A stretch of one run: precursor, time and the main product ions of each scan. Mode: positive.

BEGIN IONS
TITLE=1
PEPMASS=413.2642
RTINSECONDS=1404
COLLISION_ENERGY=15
140.159 568
160.982 685
186.880 725
192.957 999
204.054 568
248.830 568
249.820 666
249.831 666
262.782 685
274.801 803
303.823 588
337.802 666
354.797 764
413.262 803
END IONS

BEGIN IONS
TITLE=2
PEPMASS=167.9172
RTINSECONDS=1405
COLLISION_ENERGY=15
104.955 586
112.894 887
122.967 758
124.050 999
132.906 517
134.904 482
135.908 586
END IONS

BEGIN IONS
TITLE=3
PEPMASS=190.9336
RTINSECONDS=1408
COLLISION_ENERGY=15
107.050 466
124.963 236
132.904 999
134.893 412
135.043 696
139.054 169
150.081 345
150.911 204
150.914 265
152.903 162
152.914 209
168.923 162
178.079 203
186.937 149
END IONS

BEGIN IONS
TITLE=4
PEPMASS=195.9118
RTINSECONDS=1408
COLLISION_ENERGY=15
114.949 391
116.934 391
119.970 228
120.955 851
121.951 243
130.908 230
135.924 432
149.914 216
152.903 378
156.065 310
156.970 472
157.098 378
157.960 338
171.055 999
END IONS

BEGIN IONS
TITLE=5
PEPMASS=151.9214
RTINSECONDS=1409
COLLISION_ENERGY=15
104.118 761
112.054 999
113.963 999
139.032 714
END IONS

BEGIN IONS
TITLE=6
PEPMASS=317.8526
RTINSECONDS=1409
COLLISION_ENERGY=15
110.974 599
127.026 676
128.874 353
144.998 569
164.834 430
172.868 584
198.871 461
204.895 999
212.889 953
232.840 492
262.862 907
266.911 538
270.846 461
278.090 369
END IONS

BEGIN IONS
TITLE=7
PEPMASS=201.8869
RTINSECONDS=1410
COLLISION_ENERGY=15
116.048 508
116.932 999
134.900 368
136.909 333
138.982 263
143.868 350
144.869 350
145.913 543
153.006 399
154.980 438
167.917 315
170.920 245
END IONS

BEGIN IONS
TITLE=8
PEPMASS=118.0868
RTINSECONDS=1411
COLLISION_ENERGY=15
101.306 999
102.799 424
118.084 313
118.089 323
END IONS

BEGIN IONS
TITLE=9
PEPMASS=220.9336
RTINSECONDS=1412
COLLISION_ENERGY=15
117.995 500
120.955 624
125.918 731
132.905 919
134.917 928
144.940 495
147.912 999
148.913 624
149.906 624
150.910 535
151.924 892
179.027 820
188.932 464
194.095 571
END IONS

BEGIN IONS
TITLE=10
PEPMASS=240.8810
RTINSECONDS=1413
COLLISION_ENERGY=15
132.903 610
149.896 346
150.915 485
150.920 999
169.930 560
183.914 775
184.183 989
192.933 478
198.927 923
215.827 511
224.072 327
226.076 326
227.092 874
229.136 461
END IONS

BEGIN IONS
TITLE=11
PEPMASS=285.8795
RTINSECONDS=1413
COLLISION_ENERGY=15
128.871 315
171.860 357
180.931 256
189.888 251
194.869 288
195.886 240
209.870 498
209.876 999
210.872 712
211.867 763
216.854 272
226.901 320
227.882 544
229.883 315
END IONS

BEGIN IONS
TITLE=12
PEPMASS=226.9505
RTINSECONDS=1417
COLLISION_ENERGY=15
106.062 232
128.893 303
132.904 999
133.152 333
133.911 305
149.906 633
150.912 815
150.918 226
158.891 303
167.915 434
172.923 293
174.903 313
185.928 323
190.931 303
END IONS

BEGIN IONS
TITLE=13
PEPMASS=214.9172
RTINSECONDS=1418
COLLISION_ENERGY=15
112.873 475
132.905 824
133.910 824
136.931 720
140.913 649
149.907 869
150.912 873
154.906 500
164.003 575
183.099 999
185.922 749
189.071 475
190.080 350
END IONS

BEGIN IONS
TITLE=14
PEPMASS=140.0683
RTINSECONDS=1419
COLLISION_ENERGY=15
105.250 135
129.499 999
135.024 329
END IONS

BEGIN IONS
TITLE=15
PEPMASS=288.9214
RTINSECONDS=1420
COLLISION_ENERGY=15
131.881 999
142.913 863
171.861 608
172.861 728
178.909 593
189.870 824
191.877 643
193.097 660
195.875 762
201.887 914
209.875 694
230.873 610
232.903 863
251.896 660
END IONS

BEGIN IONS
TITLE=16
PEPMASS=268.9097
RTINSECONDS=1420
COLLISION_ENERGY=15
127.887 416
131.910 268
132.903 268
156.893 999
186.918 304
188.917 538
190.877 277
190.911 268
194.881 314
204.884 398
210.878 453
228.891 391
230.878 351
249.877 296
END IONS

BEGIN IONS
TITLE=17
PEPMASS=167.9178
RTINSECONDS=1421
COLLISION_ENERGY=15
104.957 999
106.654 845
120.949 425
132.905 717
END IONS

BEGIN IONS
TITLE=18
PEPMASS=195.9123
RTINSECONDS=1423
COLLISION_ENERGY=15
120.942 442
120.952 615
121.952 557
127.969 307
132.904 346
136.894 269
138.898 346
138.965 730
148.909 807
149.908 596
165.070 423
167.924 807
179.084 999
END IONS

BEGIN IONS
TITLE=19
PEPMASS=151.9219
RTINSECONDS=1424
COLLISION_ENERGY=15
116.806 999
136.936 307
END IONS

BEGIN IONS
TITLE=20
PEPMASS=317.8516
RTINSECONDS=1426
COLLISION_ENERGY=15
132.901 400
134.941 830
200.935 461
210.837 461
216.837 569
217.822 415
217.844 446
218.962 400
219.876 461
238.833 599
248.869 553
252.877 999
260.156 430
279.852 538
END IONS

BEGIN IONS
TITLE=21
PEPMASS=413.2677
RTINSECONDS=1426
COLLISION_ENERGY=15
178.900 511
204.829 511
210.977 667
264.798 781
274.861 511
277.862 639
306.791 539
324.836 781
326.810 752
329.805 999
329.817 880
348.791 525
357.808 539
376.783 568
END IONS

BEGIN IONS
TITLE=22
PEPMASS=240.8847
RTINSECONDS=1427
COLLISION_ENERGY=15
116.934 534
131.947 743
132.905 465
138.012 558
156.923 999
159.117 929
168.062 697
176.862 441
179.921 999
192.930 581
198.932 767
206.905 837
222.824 697
224.203 651
END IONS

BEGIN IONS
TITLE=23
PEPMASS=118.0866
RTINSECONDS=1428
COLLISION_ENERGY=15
103.055 949
118.084 999
END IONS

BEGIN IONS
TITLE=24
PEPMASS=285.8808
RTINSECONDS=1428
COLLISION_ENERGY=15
128.871 269
140.960 202
162.939 111
207.037 228
209.874 999
210.875 279
210.881 185
211.870 322
226.901 306
227.883 279
246.864 128
250.899 218
251.895 118
258.894 131
END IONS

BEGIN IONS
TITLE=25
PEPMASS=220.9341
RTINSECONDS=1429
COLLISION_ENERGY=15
115.069 562
126.907 468
131.059 375
132.905 656
136.020 297
148.906 297
151.920 999
152.921 624
156.946 624
158.937 484
178.052 406
178.915 515
191.004 468
208.123 297
END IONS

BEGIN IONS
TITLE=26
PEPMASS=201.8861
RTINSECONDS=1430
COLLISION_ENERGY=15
120.071 999
124.918 615
124.948 522
128.908 230
133.066 415
144.082 461
144.866 230
145.912 338
147.888 615
150.912 492
156.975 323
168.923 292
171.068 338
194.909 230
END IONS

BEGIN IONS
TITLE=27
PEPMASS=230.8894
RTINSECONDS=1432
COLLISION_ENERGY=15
125.976 337
128.892 412
132.082 350
132.902 724
141.072 512
148.911 821
151.910 594
156.888 999
176.896 712
190.935 337
198.923 595
198.929 939
212.923 712
213.921 537
END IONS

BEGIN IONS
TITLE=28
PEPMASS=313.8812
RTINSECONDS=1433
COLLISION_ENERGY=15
144.067 326
162.887 315
171.858 999
187.830 923
189.825 326
192.871 456
219.856 379
225.878 315
228.884 608
229.957 369
234.841 434
236.843 326
261.838 380
278.040 358
END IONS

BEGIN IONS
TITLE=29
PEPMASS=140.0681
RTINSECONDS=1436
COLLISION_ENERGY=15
123.173 733
129.939 999
END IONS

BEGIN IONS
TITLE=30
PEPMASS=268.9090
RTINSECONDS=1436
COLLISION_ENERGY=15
142.907 999
170.077 886
178.908 548
189.852 822
190.854 758
192.872 677
194.066 709
206.896 851
206.903 639
210.872 596
210.881 677
212.870 725
222.916 580
224.913 592
END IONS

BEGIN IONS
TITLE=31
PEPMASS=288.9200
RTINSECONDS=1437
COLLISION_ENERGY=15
128.878 444
142.993 458
158.868 472
178.075 500
185.062 486
186.148 624
191.872 472
203.893 583
210.873 999
211.871 427
212.871 916
225.896 597
229.874 583
236.866 611
END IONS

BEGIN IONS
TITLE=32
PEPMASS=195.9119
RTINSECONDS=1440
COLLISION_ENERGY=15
120.953 575
131.914 442
132.903 530
136.932 450
138.964 649
140.960 724
143.059 475
150.915 774
152.061 624
154.899 999
155.073 475
168.968 649
172.082 475
178.085 849
END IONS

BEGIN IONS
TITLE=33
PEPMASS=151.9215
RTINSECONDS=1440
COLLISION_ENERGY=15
113.966 999
END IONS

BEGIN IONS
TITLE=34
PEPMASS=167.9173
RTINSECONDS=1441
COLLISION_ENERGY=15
112.955 999
122.956 959
150.039 799
END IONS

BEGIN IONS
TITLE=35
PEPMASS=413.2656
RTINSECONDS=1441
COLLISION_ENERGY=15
162.946 617
192.994 581
203.040 641
213.875 522
214.915 581
267.797 567
269.823 984
279.800 686
281.785 805
308.766 507
327.797 760
344.383 701
382.141 507
413.266 999
END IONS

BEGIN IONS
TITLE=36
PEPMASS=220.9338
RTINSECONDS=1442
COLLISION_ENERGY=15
113.907 693
131.919 483
132.908 999
132.915 741
133.910 699
144.835 532
151.922 677
154.995 612
173.954 822
193.769 580
195.932 628
203.183 660
204.079 532
218.090 483
END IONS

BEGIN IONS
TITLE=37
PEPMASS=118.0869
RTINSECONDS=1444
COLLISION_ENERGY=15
118.089 999
END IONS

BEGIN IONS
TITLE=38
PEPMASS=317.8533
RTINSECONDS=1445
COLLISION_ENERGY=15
116.944 899
129.881 624
132.962 999
134.913 599
134.943 649
154.986 770
172.864 899
184.888 549
189.936 674
227.840 674
228.818 524
228.921 674
234.841 774
272.889 899
END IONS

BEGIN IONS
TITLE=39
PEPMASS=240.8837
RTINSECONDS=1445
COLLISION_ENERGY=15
132.905 999
133.111 290
133.865 203
133.907 345
136.905 655
140.960 622
141.050 203
151.921 622
154.917 246
156.892 261
169.915 289
178.930 246
195.865 999
202.876 376
END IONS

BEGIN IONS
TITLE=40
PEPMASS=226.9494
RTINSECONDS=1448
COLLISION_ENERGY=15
112.898 274
119.061 370
120.955 185
132.900 227
132.905 499
149.907 999
150.914 313
151.902 210
156.888 500
156.893 321
167.920 772
167.937 261
168.923 287
212.061 229
END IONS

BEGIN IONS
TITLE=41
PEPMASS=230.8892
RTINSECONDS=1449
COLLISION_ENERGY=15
112.902 345
132.904 999
140.916 446
142.081 386
142.926 375
145.915 345
146.919 365
169.978 323
171.026 578
172.940 244
173.065 284
201.043 355
211.908 578
216.855 254
END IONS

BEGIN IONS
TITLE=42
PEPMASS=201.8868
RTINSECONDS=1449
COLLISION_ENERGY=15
105.072 534
123.922 258
132.905 327
133.905 276
142.074 999
144.040 431
144.869 462
145.914 655
148.921 310
149.906 310
164.903 448
164.962 551
END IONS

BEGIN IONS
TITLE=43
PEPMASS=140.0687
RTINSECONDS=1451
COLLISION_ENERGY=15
101.379 500
123.760 772
125.379 999
131.789 431
END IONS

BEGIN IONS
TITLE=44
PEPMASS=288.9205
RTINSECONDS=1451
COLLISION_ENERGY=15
100.935 576
128.874 426
129.881 679
144.868 679
156.888 561
160.118 587
169.907 380
172.862 415
210.872 999
211.864 472
213.854 391
251.906 507
270.961 495
274.174 610
END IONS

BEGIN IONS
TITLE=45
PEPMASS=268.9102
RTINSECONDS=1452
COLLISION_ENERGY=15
153.839 349
154.034 917
165.811 323
172.065 455
192.874 696
199.932 306
207.883 323
210.880 999
211.883 358
212.884 437
213.871 367
223.876 358
224.115 410
253.876 463
END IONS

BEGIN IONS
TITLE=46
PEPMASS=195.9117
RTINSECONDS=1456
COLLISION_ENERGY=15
108.053 821
118.922 710
120.952 645
120.956 615
122.161 730
132.904 644
136.894 999
138.885 400
138.969 688
148.910 333
156.973 333
166.990 355
171.096 555
END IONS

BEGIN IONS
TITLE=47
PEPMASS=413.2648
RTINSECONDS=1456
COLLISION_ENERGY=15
127.060 586
210.841 506
216.079 554
258.834 522
265.807 601
280.766 570
283.807 554
289.756 649
299.805 760
300.895 601
308.846 459
327.807 823
351.757 491
413.271 999
END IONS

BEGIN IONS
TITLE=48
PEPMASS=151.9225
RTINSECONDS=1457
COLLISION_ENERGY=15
116.931 465
139.946 551
149.965 999
END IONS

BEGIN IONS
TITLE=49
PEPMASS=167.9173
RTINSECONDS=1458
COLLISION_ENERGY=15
112.959 856
128.062 380
137.009 357
138.951 999
140.052 380
END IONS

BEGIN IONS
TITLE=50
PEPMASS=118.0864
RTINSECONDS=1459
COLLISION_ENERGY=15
100.306 999
110.893 508
115.932 271
END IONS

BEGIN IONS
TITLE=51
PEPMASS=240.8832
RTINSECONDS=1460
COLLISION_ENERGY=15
130.077 918
134.893 530
134.906 734
136.913 408
144.913 937
149.907 567
151.922 710
156.887 999
162.904 550
166.935 510
174.043 510
198.926 530
202.854 510
206.828 918
END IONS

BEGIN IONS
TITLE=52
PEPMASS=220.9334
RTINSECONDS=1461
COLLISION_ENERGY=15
111.893 222
113.907 488
116.911 233
116.932 255
129.065 333
132.903 477
136.015 333
140.906 233
145.191 366
150.915 999
180.899 221
181.226 211
189.072 522
211.097 222
END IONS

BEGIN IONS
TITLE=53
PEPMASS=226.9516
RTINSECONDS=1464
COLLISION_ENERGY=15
132.904 999
134.916 270
148.921 261
149.907 599
150.910 677
151.919 440
156.068 261
162.893 207
167.916 333
169.794 504
169.903 297
183.985 342
190.865 261
209.921 279
END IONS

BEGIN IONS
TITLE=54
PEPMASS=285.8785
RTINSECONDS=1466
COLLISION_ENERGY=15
112.015 123
126.877 96
156.888 114
157.856 99
157.896 185
172.861 272
186.053 146
207.871 101
209.874 999
210.869 116
213.101 148
227.887 384
229.867 126
250.898 101
END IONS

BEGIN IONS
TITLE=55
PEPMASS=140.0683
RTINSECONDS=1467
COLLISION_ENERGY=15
102.405 407
116.833 542
123.360 999
END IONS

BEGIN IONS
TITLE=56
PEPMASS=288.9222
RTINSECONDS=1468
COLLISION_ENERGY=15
110.059 394
122.956 432
123.121 384
156.912 999
157.897 480
184.888 384
186.886 567
193.869 432
196.869 567
196.915 509
210.874 663
212.868 941
213.879 556
251.871 403
END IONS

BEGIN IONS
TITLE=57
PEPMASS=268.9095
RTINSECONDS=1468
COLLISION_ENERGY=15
140.962 569
146.100 830
173.873 753
184.857 799
184.946 768
198.877 507
200.018 661
201.083 492
210.881 999
211.883 999
232.906 476
240.897 476
250.903 584
252.959 584
END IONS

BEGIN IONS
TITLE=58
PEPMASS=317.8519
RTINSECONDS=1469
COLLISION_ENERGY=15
128.868 626
162.149 462
170.863 835
188.860 485
188.866 772
189.885 537
193.842 447
201.861 447
212.889 447
215.926 432
230.852 477
231.836 731
238.929 999
278.851 597
END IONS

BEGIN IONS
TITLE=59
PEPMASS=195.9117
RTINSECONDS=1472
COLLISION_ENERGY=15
104.946 194
106.951 136
107.048 193
120.949 295
120.954 275
121.163 213
132.907 183
134.895 290
136.067 281
138.920 204
138.965 999
148.909 155
149.916 262
150.912 164
END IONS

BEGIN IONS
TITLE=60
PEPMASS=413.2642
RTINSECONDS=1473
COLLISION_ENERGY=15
136.063 620
194.880 405
204.868 310
218.875 310
227.973 388
249.833 310
265.809 715
302.816 456
303.796 362
311.839 370
326.798 362
330.755 646
356.769 482
413.261 999
END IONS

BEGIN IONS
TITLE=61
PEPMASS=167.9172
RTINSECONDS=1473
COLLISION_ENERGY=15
100.025 876
120.955 515
139.054 757
141.365 999
END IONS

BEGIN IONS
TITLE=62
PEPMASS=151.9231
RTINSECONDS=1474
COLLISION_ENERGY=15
113.058 659
116.930 999
140.887 615
END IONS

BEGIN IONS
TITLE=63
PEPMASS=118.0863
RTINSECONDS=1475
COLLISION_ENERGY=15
102.123 292
118.085 999
END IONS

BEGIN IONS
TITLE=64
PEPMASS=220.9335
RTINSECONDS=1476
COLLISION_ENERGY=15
107.048 359
113.926 468
118.945 359
132.902 375
133.912 356
134.913 562
142.819 406
149.128 531
151.921 593
163.855 671
168.925 421
192.979 999
207.028 466
218.106 843
END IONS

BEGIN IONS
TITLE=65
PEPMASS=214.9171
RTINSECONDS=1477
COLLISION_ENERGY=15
116.920 434
128.911 365
133.913 391
134.907 565
144.911 782
149.905 391
155.917 478
178.901 999
180.924 608
184.060 739
194.991 326
196.780 500
200.809 304
END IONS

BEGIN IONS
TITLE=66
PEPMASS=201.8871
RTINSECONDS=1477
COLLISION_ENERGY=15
112.110 735
128.910 999
133.904 500
144.904 470
150.910 529
158.095 735
164.902 579
174.090 940
175.029 411
END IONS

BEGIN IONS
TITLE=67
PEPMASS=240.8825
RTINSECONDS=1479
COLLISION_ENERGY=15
130.075 612
135.907 387
136.902 677
151.923 387
164.924 431
172.859 451
178.906 999
186.043 822
186.772 483
195.924 660
199.067 693
222.906 516
224.075 403
238.068 403
END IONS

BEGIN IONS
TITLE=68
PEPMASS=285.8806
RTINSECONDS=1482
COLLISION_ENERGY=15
111.868 145
118.940 162
127.864 135
128.871 189
166.920 125
172.857 200
192.870 233
207.875 169
209.873 999
210.875 533
227.881 145
229.871 135
267.133 145
269.112 165
END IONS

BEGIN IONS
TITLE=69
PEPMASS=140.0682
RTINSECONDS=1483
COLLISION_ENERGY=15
105.538 410
107.218 999
114.536 435
118.318 717
127.521 563
131.292 410
END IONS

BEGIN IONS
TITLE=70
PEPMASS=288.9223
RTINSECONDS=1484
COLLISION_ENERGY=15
111.892 552
128.874 506
145.873 470
155.893 458
171.855 376
172.864 999
194.877 870
212.871 552
212.886 388
213.866 505
221.885 611
231.861 411
234.822 447
247.881 505
END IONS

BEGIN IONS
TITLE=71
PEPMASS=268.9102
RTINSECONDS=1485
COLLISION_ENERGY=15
117.070 290
128.903 513
132.906 330
132.983 305
150.913 500
160.915 489
177.919 489
178.903 305
187.008 550
200.078 293
206.902 599
210.875 999
210.885 379
211.873 427
END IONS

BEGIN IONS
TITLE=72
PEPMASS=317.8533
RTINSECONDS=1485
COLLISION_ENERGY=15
107.085 471
144.928 603
212.838 905
212.879 509
213.898 697
216.831 603
236.870 641
236.983 528
237.074 999
240.858 471
264.859 547
268.846 603
282.890 509
299.900 961
END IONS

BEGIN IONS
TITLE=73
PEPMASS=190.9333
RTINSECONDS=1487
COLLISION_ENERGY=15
104.039 195
107.050 999
108.045 292
122.098 195
132.905 674
133.109 260
133.912 211
134.889 154
135.045 439
150.824 171
151.915 244
152.905 154
170.922 244
180.880 260
END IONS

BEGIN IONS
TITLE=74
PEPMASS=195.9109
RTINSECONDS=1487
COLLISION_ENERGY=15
104.972 333
106.953 178
108.053 642
112.036 392
120.080 380
120.955 999
122.948 569
122.951 620
133.899 198
136.895 211
148.909 190
153.090 190
169.895 369
186.241 369
END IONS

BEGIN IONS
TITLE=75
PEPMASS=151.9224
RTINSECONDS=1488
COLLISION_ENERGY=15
113.962 448
113.967 357
117.151 428
141.051 999
END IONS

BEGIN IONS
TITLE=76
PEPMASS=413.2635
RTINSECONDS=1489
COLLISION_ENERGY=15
140.069 545
195.889 599
204.827 618
222.910 599
239.878 545
249.830 551
249.842 985
256.848 872
259.772 763
269.123 545
291.794 818
297.853 708
330.311 999
413.265 963
END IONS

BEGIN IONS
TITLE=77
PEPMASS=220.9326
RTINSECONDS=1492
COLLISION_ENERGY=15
113.941 453
130.911 919
131.921 440
132.906 819
144.903 440
146.073 579
148.963 719
149.029 480
150.914 519
151.921 859
177.162 599
181.962 779
190.999 999
206.066 500
END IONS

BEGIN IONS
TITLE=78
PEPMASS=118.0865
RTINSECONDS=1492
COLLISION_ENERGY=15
112.442 518
118.090 999
END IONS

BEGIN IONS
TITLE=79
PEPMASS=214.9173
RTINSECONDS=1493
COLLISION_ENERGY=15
116.909 228
117.903 200
132.905 276
133.021 228
134.913 390
136.929 361
138.141 196
140.952 209
149.904 181
151.904 257
162.923 333
168.922 218
173.052 999
202.073 323
END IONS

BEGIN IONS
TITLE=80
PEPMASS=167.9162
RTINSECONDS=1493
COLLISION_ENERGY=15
107.727 424
122.971 545
139.760 666
144.514 575
151.307 878
152.033 999
153.041 575
END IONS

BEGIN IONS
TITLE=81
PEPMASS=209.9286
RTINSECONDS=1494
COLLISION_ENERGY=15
111.895 307
123.042 131
127.052 156
131.901 186
131.917 161
132.900 310
132.906 999
134.907 267
149.907 774
150.913 558
151.894 111
158.973 252
167.920 114
194.968 121
END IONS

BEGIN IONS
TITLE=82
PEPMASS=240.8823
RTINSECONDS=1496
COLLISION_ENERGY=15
124.879 638
127.978 509
136.875 377
137.873 358
138.908 509
149.907 639
153.883 358
188.905 333
194.906 358
206.902 641
224.900 471
226.101 358
226.135 434
236.793 999
END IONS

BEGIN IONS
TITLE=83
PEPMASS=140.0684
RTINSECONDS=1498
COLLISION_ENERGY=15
100.340 999
116.302 644
125.471 612
END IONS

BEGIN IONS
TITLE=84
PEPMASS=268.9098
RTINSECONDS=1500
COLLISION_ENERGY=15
104.899 200
112.899 445
119.059 348
140.956 232
155.879 200
172.863 226
180.872 219
186.910 406
192.869 245
206.902 374
209.871 219
210.879 268
212.875 999
228.888 232
END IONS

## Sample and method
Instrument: Waters SYNAPT G2-S
